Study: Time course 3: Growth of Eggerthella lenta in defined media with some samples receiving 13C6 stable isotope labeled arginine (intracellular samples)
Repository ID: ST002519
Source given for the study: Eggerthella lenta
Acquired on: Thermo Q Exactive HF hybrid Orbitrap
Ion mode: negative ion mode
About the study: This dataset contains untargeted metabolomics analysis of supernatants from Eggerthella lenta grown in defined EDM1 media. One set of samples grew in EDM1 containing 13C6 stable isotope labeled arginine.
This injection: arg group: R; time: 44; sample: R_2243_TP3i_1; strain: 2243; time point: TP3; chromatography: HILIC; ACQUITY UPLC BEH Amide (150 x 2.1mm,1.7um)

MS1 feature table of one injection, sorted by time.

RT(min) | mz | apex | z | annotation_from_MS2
1.03 | 116.929 | 6.3e6 | - |
1.03 | 130.087 | 9.8e5 | 1 |
1.03 | 207.919 | 7.4e5 | - |
1.03 | 117.929 | 7.2e5 | - |
1.03 | 90.934 | 6.3e5 | - |
1.03 | 240.902 | 5.0e5 | - |
1.03 | 116.072 | 4.7e5 | 1 |
1.03 | 101.934 | 3.2e5 | - |
1.03 | 114.934 | 2.8e5 | - |
1.03 | 203.937 | 2.6e5 | - |
1.03 | 209.919 | 2.4e5 | - |
1.03 | 92.929 | 2.3e5 | - |
1.03 | 163.929 | 2.3e5 | - |
1.03 | 226.909 | 2.3e5 | - |
1.03 | 252.917 | 2.2e5 | - |
1.04 | 241.899 | 4.7e6 | 1 |
1.04 | 146.924 | 4.5e5 | - |
1.04 | 195.906 | 4.0e5 | - |
1.04 | 224.909 | 3.8e5 | - |
1.04 | 189.932 | 2.7e5 | - |
1.05 | 293.179 | 5.2e6 | 1 | C14H29O4S-
1.05 | 190.929 | 4.5e6 | 1 |
1.05 | 146.939 | 3.0e6 | - |
1.05 | 132.868 | 7.3e5 | - |
1.05 | 134.865 | 5.3e5 | - |
1.05 | 102.949 | 4.9e5 | - |
1.05 | 299.259 | 3.4e5 | 1 |
1.05 | 239.904 | 3.0e5 | - |
1.05 | 362.876 | 2.6e5 | 1 |
1.05 | 336.859 | 2.5e5 | - |
1.05 | 136.863 | 2.3e5 | - |
1.06 | 231.932 | 3.0e6 | - |
1.06 | 112.986 | 2.0e6 | - | C2F3O2-
1.06 | 138.020 | 8.4e5 | - |
1.06 | 253.145 | 5.0e5 | 1 |
1.06 | 248.922 | 4.9e5 | - |
1.06 | 271.228 | 2.9e5 | 1 |
1.06 | 232.932 | 2.7e5 | 1 |
1.07 | 212.075 | 6.0e6 | 1 |
1.07 | 214.880 | 2.7e6 | 1 |
1.07 | 144.046 | 1.5e6 | - |
1.07 | 162.983 | 8.8e5 | 1 |
1.07 | 118.993 | 6.1e5 | - |
1.07 | 187.942 | 5.6e5 | - |
1.07 | 128.035 | 4.2e5 | - |
1.07 | 276.067 | 4.1e5 | - |
1.07 | 68.996 | 2.6e5 | - |
1.08 | 187.861 | 1.0e6 | - |
1.08 | 309.171 | 9.4e5 | 1 | C17H25O5-
1.08 | 189.858 | 6.5e5 | - |
1.08 | 372.167 | 3.0e5 | - |
1.08 | 168.887 | 2.6e5 | - |
1.09 | 121.030 | 1.5e6 | - |
1.09 | 356.172 | 4.6e5 | 1 |
1.11 | 339.266 | 4.9e5 | - |
1.12 | 265.148 | 1.9e7 | 1 | C12H26O4S [M-H]-
1.12 | 178.881 | 2.8e6 | - |
1.12 | 242.176 | 1.7e6 | 1 |
1.12 | 180.879 | 1.1e6 | - |
1.13 | 325.185 | 2.9e6 | 1 | C18H29O3S-
1.13 | 339.200 | 2.7e6 | 1 |
1.13 | 311.169 | 2.0e6 | 1 |
1.13 | 235.926 | 9.8e5 | - |
1.13 | 116.035 | 6.9e5 | 1 |
1.13 | 339.881 | 4.4e5 | - |
1.13 | 297.153 | 4.2e5 | - |
1.13 | 367.907 | 3.2e5 | 1 |
1.14 | 112.986 | 1.1e8 | 1 | C2F3O2-
1.14 | 68.996 | 1.8e7 | 1 |
1.14 | 226.979 | 4.0e6 | 1 | C4HF6O4-
1.14 | 394.891 | 1.9e6 | 1 |
1.14 | 128.035 | 8.3e5 | 1 |
1.14 | 309.901 | 3.4e5 | - |
1.14 | 393.894 | 2.6e5 | - |
1.15 | 117.019 | 8.6e5 | - |
1.15 | 299.919 | 6.8e5 | 1 |
1.15 | 197.808 | 2.7e5 | - |
1.16 | 265.877 | 1.0e6 | - |
1.16 | 248.961 | 4.8e5 | - |
1.16 | 294.896 | 3.6e5 | - |
1.16 | 267.874 | 3.1e5 | - |
1.17 | 343.894 | 1.1e6 | 1 |
1.17 | 316.875 | 4.8e5 | - |
1.18 | 113.008 | 1.3e6 | - |
1.19 | 292.896 | 2.0e6 | 1 |
1.20 | 61.988 | 3.7e6 | - |
1.20 | 102.949 | 4.4e5 | - |
1.20 | 245.895 | 2.7e5 | - |
1.23 | 241.899 | 3.9e6 | 1 |
1.23 | 214.880 | 3.4e6 | 1 |
1.23 | 68.996 | 2.0e6 | - |
1.23 | 189.858 | 6.2e5 | - |
1.23 | 207.919 | 5.1e5 | - |
1.23 | 168.887 | 3.5e5 | - |
1.23 | 195.906 | 3.4e5 | - |
1.23 | 224.909 | 2.8e5 | - |
1.23 | 188.933 | 2.7e5 | - |
1.23 | 239.904 | 2.3e5 | - |
1.24 | 116.929 | 8.9e5 | - |
1.26 | 130.087 | 4.0e5 | - |
1.26 | 167.071 | 3.3e5 | - | C9H11O3-
1.26 | 171.066 | 3.1e5 | - |
1.27 | 121.030 | 3.2e5 | 1 |
1.27 | 153.056 | 2.8e5 | - |
1.28 | 112.963 | 8.3e5 | - |
1.28 | 243.160 | 4.5e5 | - |
1.30 | 299.919 | 8.1e5 | 1 |
1.31 | 69.006 | 2.5e5 | - |
1.31 | 144.923 | 2.3e5 | - |
1.31 | 228.970 | 2.3e5 | - |
1.32 | 343.894 | 1.1e6 | 1 |
1.33 | 91.004 | 3.1e6 | - |
1.33 | 530.866 | 3.8e5 | - |
1.33 | 264.935 | 3.4e5 | - |
1.33 | 258.916 | 3.1e5 | - |
1.33 | 392.896 | 2.9e5 | - |
1.33 | 309.901 | 2.4e5 | - |
1.34 | 112.986 | 1.4e8 | 1 |
1.34 | 226.979 | 8.1e6 | 1 | C4HF6O4-
1.34 | 394.891 | 4.4e6 | 1 |
1.34 | 242.176 | 3.0e6 | 1 | C13H24NO3-
1.34 | 248.961 | 2.0e6 | 1 | C4F6NaO4-
1.34 | 393.894 | 3.2e5 | - |
1.35 | 68.996 | 2.2e7 | 1 |
1.35 | 316.875 | 6.3e5 | 1 |
1.35 | 326.904 | 2.8e5 | - |
1.36 | 210.884 | 2.5e5 | - |
1.37 | 228.161 | 4.5e5 | 1 |
1.38 | 201.113 | 2.5e5 | - |
1.40 | 61.988 | 1.3e6 | - |
1.43 | 128.035 | 5.6e5 | - |
1.43 | 116.035 | 5.2e5 | 1 |
1.43 | 214.145 | 4.1e5 | - |
1.43 | 105.989 | 2.8e5 | - |
1.44 | 68.996 | 1.7e6 | - |
1.44 | 187.098 | 1.1e6 | 1 |
1.46 | 61.988 | 1.8e6 | - |
1.46 | 117.019 | 6.1e5 | - |
1.46 | 132.868 | 4.6e5 | - |
1.46 | 116.929 | 3.8e5 | - |
1.51 | 138.056 | 3.5e5 | - |
1.55 | 117.056 | 8.6e5 | 1 |
1.56 | 173.082 | 5.6e5 | 1 |
1.57 | 159.066 | 2.6e5 | - |
1.58 | 134.865 | 3.4e5 | - |
1.60 | 61.988 | 1.9e6 | - |
1.61 | 186.114 | 2.6e6 | 1 | C9H16NO3-
1.62 | 115.921 | 2.6e5 | - |
1.63 | 82.954 | 7.4e5 | - |
1.63 | 105.989 | 3.3e5 | - |
1.63 | 84.951 | 2.7e5 | - |
1.66 | 131.071 | 1.9e6 | 1 | C6H11O3-
1.66 | 187.861 | 1.4e6 | 1 |
1.66 | 128.035 | 5.7e5 | - | C5H6NO3-
1.66 | 102.949 | 3.7e5 | 1 |
1.66 | 129.019 | 2.2e5 | - |
1.72 | 165.019 | 9.8e5 | 1 |
1.72 | 159.066 | 4.3e5 | 1 |
1.72 | 121.030 | 2.2e5 | 1 |
1.75 | 172.098 | 2.5e5 | - |
1.76 | 61.988 | 1.9e6 | - |
1.76 | 137.036 | 4.2e5 | 1 | C6H5N2O2-
1.85 | 61.988 | 2.2e6 | - |
1.85 | 112.986 | 1.9e6 | - |
1.90 | 165.056 | 8.5e5 | 1 | 3-phenyllactic acid, C9H10O3 [M-H]-
1.91 | 61.988 | 1.8e6 | - |
1.95 | 244.138 | 1.1e6 | 1 |
1.95 | 110.976 | 3.3e5 | - |
1.98 | 110.976 | 3.6e5 | - |
2.03 | 168.887 | 5.8e5 | - |
2.03 | 145.051 | 4.8e5 | 1 |
2.04 | 214.880 | 5.5e6 | 1 |
2.04 | 117.019 | 5.5e5 | - |
2.04 | 128.035 | 5.3e5 | - |
2.04 | 224.909 | 4.8e5 | - |
2.04 | 116.035 | 4.5e5 | - |
2.04 | 212.885 | 3.6e5 | - |
2.06 | 241.899 | 2.4e7 | - |
2.06 | 243.899 | 3.6e6 | 1 |
2.06 | 195.906 | 2.2e6 | 1 |
2.06 | 239.904 | 1.5e6 | - |
2.06 | 240.902 | 6.4e5 | - |
2.06 | 146.966 | 6.1e5 | - |
2.06 | 248.922 | 5.2e5 | - |
2.06 | 207.919 | 5.0e5 | - |
2.06 | 242.899 | 4.0e5 | - |
2.06 | 103.920 | 3.2e5 | - |
2.06 | 213.917 | 3.1e5 | - |
2.07 | 61.988 | 8.3e6 | - |
2.12 | 61.988 | 8.9e6 | - |
2.13 | 117.019 | 5.5e5 | - |
2.18 | 112.986 | 1.7e6 | - |
2.18 | 105.989 | 2.5e5 | - |
2.20 | 61.988 | 2.3e6 | - |
2.23 | 61.988 | 2.1e6 | - |
2.23 | 171.012 | 4.4e5 | 1 |
2.25 | 129.056 | 3.5e5 | - |
2.29 | 61.988 | 1.9e6 | - |
2.31 | 91.004 | 2.6e6 | - |
2.31 | 128.035 | 4.7e5 | - |
2.32 | 117.019 | 5.7e5 | - |
2.32 | 132.868 | 3.9e5 | - |
2.32 | 105.990 | 3.4e5 | - |
2.32 | 115.921 | 2.5e5 | - |
2.32 | 110.998 | 2.2e5 | 1 |
2.33 | 61.988 | 3.3e6 | - |
2.36 | 111.020 | 1.7e7 | 1 |
2.37 | 61.988 | 3.5e6 | - |
2.38 | 91.004 | 2.8e6 | - |
2.38 | 116.929 | 2.7e5 | - |
2.43 | 61.988 | 2.3e6 | - |
2.43 | 129.056 | 6.4e5 | 1 |
2.44 | 134.865 | 2.9e5 | - |
2.49 | 117.019 | 5.3e5 | - |
2.51 | 61.988 | 1.9e6 | - |
2.51 | 116.035 | 4.1e5 | - |
2.58 | 61.988 | 1.8e6 | - |
2.58 | 116.929 | 2.5e5 | - |
2.59 | 131.035 | 2.5e5 | - | C5H7O4-
2.59 | 287.089 | 2.4e5 | 1 |
2.60 | 111.020 | 3.6e5 | - |
2.61 | 117.019 | 5.5e5 | - |
2.63 | 128.035 | 5.3e5 | - |
2.65 | 116.929 | 2.6e5 | - |
2.66 | 131.035 | 3.9e5 | 1 | C5H7O4-
2.71 | 135.011 | 3.8e5 | - |
2.71 | 116.929 | 2.4e5 | - |
2.72 | 61.988 | 2.4e6 | - |
2.72 | 128.035 | 4.9e5 | - |
2.72 | 116.035 | 4.1e5 | - |
2.72 | 105.990 | 3.1e5 | - |
2.76 | 135.011 | 4.5e5 | - |
2.79 | 205.014 | 7.6e5 | 1 |
2.79 | 105.017 | 6.9e5 | - |
2.79 | 204.018 | 5.4e5 | 1 |
2.79 | 133.012 | 3.9e5 | - |
2.79 | 104.021 | 3.3e5 | - |
2.80 | 89.005 | 4.1e5 | - |
2.81 | 128.035 | 4.5e5 | - |
2.86 | 61.988 | 1.6e6 | - |
2.88 | 135.011 | 4.6e5 | - |
2.92 | 128.035 | 4.6e5 | - |
2.96 | 135.011 | 4.4e5 | - |
2.98 | 91.004 | 2.7e6 | - |
2.99 | 61.988 | 1.8e6 | - |
2.99 | 128.035 | 4.9e5 | - |
2.99 | 116.035 | 3.7e5 | - |
2.99 | 116.929 | 2.4e5 | - |
3.04 | 105.017 | 2.2e5 | - |
3.07 | 91.004 | 2.6e6 | - |
3.11 | 117.019 | 5.0e5 | - |
3.11 | 128.035 | 4.4e5 | - |
3.17 | 61.988 | 1.9e6 | - |
3.20 | 61.988 | 1.7e6 | - |
3.24 | 91.004 | 2.2e6 | - |
3.25 | 117.019 | 5.4e5 | - |
3.26 | 61.988 | 1.8e6 | - |
3.30 | 61.988 | 2.0e6 | - |
3.30 | 117.019 | 5.2e5 | - |
3.30 | 128.035 | 4.8e5 | - |
3.30 | 116.035 | 4.0e5 | - |
3.31 | 116.929 | 2.6e5 | - |
3.33 | 61.988 | 1.6e6 | - |
3.33 | 128.036 | 3.6e5 | - |
3.34 | 105.990 | 3.0e5 | - |
3.35 | 181.072 | 8.0e5 | 1 |
3.43 | 117.019 | 5.7e5 | - |
3.46 | 128.035 | 5.1e5 | - |
3.57 | 91.004 | 2.8e6 | - |
3.57 | 61.988 | 1.9e6 | - |
3.66 | 128.035 | 4.9e5 | - |
3.67 | 116.035 | 4.3e5 | - | C4H6NO3-
3.71 | 91.004 | 2.8e6 | - |
3.74 | 117.019 | 6.4e6 | 1 |
3.76 | 257.819 | 2.3e5 | - |
3.77 | 91.004 | 2.9e6 | - |
3.77 | 128.035 | 5.0e5 | - |
3.77 | 255.822 | 2.6e5 | - |
3.77 | 130.087 | 2.4e5 | - |
3.78 | 61.988 | 1.9e6 | - |
3.83 | 61.988 | 1.8e6 | - |
3.84 | 61.988 | 1.8e6 | - |
3.90 | 116.035 | 3.9e5 | - | C4H6NO3-
3.90 | 115.921 | 3.3e5 | - |
3.93 | 61.988 | 1.7e6 | - |
3.95 | 185.013 | 2.4e5 | 1 | C4H9O6S-
3.97 | 61.988 | 1.6e6 | - |
3.99 | 61.988 | 1.7e6 | - |
3.99 | 89.025 | 9.9e5 | - |
4.06 | 112.986 | 2.9e6 | 1 |
4.08 | 68.996 | 3.2e5 | - |
4.09 | 140.986 | 3.5e5 | 1 |
4.13 | 91.004 | 2.7e6 | - |
4.20 | 329.191 | 7.4e5 | - |
4.20 | 235.926 | 5.8e5 | - |
4.20 | 128.035 | 5.2e5 | - |
4.20 | 116.035 | 4.1e5 | - | C4H6NO3-
4.20 | 145.062 | 2.5e5 | 1 |
4.23 | 61.988 | 1.9e6 | - |
4.23 | 233.808 | 3.9e5 | 1 |
4.23 | 231.811 | 3.1e5 | 1 |
4.28 | 61.988 | 1.9e6 | - |
4.31 | 91.004 | 2.9e6 | - |
4.32 | 105.990 | 3.4e5 | - |
4.36 | 128.035 | 5.3e5 | - |
4.36 | 116.035 | 4.1e5 | - | C4H6NO3-
4.36 | 105.989 | 3.4e5 | - |
4.44 | 128.035 | 4.6e5 | - |
4.46 | 61.988 | 2.0e6 | - |
4.50 | 61.988 | 1.6e6 | - |
4.57 | 91.004 | 2.8e6 | - |
4.57 | 117.019 | 5.5e5 | - |
4.58 | 89.025 | 3.3e5 | - |
4.60 | 105.990 | 3.4e5 | - |
4.70 | 61.988 | 2.0e6 | - |
4.70 | 117.019 | 5.5e5 | - |
4.72 | 241.899 | 1.4e6 | - |
4.74 | 116.035 | 4.5e5 | - | C4H6NO3-
4.74 | 224.909 | 3.0e5 | - |
4.75 | 61.988 | 1.9e6 | - |
4.75 | 216.877 | 7.8e5 | - |
4.75 | 117.019 | 6.1e5 | - |
4.75 | 243.899 | 2.9e5 | - |
4.75 | 102.949 | 2.6e5 | - |
4.75 | 168.887 | 2.4e5 | - |
4.76 | 61.988 | 2.0e6 | - |
4.80 | 306.058 | 2.8e5 | 1 |
4.81 | 61.988 | 1.9e6 | - |
4.84 | 128.036 | 4.4e5 | - |
4.85 | 116.035 | 4.9e5 | - | C4H6NO3-
4.85 | 312.095 | 4.0e5 | 1 |
4.91 | 91.004 | 3.1e6 | - |
4.91 | 61.988 | 2.0e6 | - |
4.91 | 102.949 | 2.6e5 | 1 |
4.95 | 116.035 | 4.9e5 | - |
4.96 | 105.989 | 2.9e5 | - |
5.06 | 187.861 | 2.5e6 | - |
5.06 | 117.019 | 6.9e5 | - |
5.06 | 197.890 | 2.8e5 | - |
5.06 | 130.087 | 2.3e5 | - |
5.07 | 189.858 | 1.5e6 | 1 |
5.08 | 116.035 | 5.7e5 | - | C4H6NO3-
5.12 | 141.868 | 2.2e5 | - |
5.17 | 91.004 | 2.9e6 | - |
5.22 | 160.842 | 5.9e5 | - |
5.23 | 61.988 | 1.6e6 | - |
5.25 | 91.004 | 3.0e6 | - |
5.25 | 116.035 | 5.6e5 | - | C4H6NO3-
5.30 | 117.019 | 6.8e5 | - |
5.35 | 91.004 | 3.0e6 | - |
5.36 | 112.986 | 1.3e6 | - |
5.36 | 116.035 | 5.6e5 | - | C4H6NO3-
5.37 | 117.019 | 6.8e5 | - |
5.42 | 91.004 | 2.9e6 | - |
5.44 | 61.988 | 1.9e6 | - |
5.60 | 128.035 | 7.3e5 | - | C5H6NO3-
5.61 | 61.988 | 1.9e6 | - |
5.66 | 116.035 | 4.5e5 | - | C4H6NO3-
5.70 | 116.035 | 5.3e5 | - | C4H6NO3-
5.74 | 61.988 | 1.9e6 | - |
5.75 | 112.986 | 1.3e6 | - |
5.76 | 91.004 | 2.9e6 | - |
5.76 | 61.988 | 2.1e6 | - |
5.76 | 220.101 | 8.4e5 | 1 | C9H18NO3S-
5.81 | 116.035 | 5.5e5 | - | C4H6NO3-
5.85 | 273.128 | 2.5e5 | 1 |
5.89 | 116.035 | 5.3e5 | - | C4H6NO3-
5.91 | 61.988 | 2.0e6 | - |
5.93 | 116.035 | 5.5e5 | - | C4H6NO3-
5.98 | 91.004 | 2.8e6 | - |
5.99 | 61.988 | 1.9e6 | - |
6.00 | 116.035 | 5.1e5 | - | C4H6NO3-
6.07 | 130.087 | 2.3e5 | - |
6.17 | 61.988 | 1.9e6 | - |
6.19 | 61.988 | 2.1e6 | - |
6.19 | 112.986 | 1.2e6 | - |
6.19 | 146.966 | 9.6e5 | - |
6.21 | 124.984 | 2.3e5 | - |
6.24 | 61.988 | 1.9e6 | - |
6.29 | 61.988 | 1.9e6 | - |
6.29 | 116.035 | 6.0e5 | - | C4H6NO3-
6.40 | 61.988 | 1.9e6 | - |
6.48 | 61.988 | 1.9e6 | - |
6.52 | 61.988 | 1.8e6 | - |
6.53 | 132.868 | 1.0e6 | - |
6.53 | 134.865 | 8.8e5 | - |
6.54 | 214.880 | 9.0e5 | - |
6.54 | 136.863 | 2.9e5 | - |
6.54 | 216.877 | 2.9e5 | - |
6.55 | 187.861 | 4.8e6 | 1 |
6.55 | 141.868 | 4.2e5 | - |
6.55 | 191.855 | 4.2e5 | - |
6.55 | 170.871 | 3.3e5 | - |
6.55 | 185.866 | 3.0e5 | - |
6.55 | 143.865 | 2.3e5 | - |
6.58 | 215.869 | 4.0e5 | - |
6.58 | 92.928 | 6.7e5 | - |
6.58 | 94.925 | 3.9e5 | - |
6.61 | 255.823 | 1.5e7 | - |
6.61 | 257.819 | 1.4e7 | - |
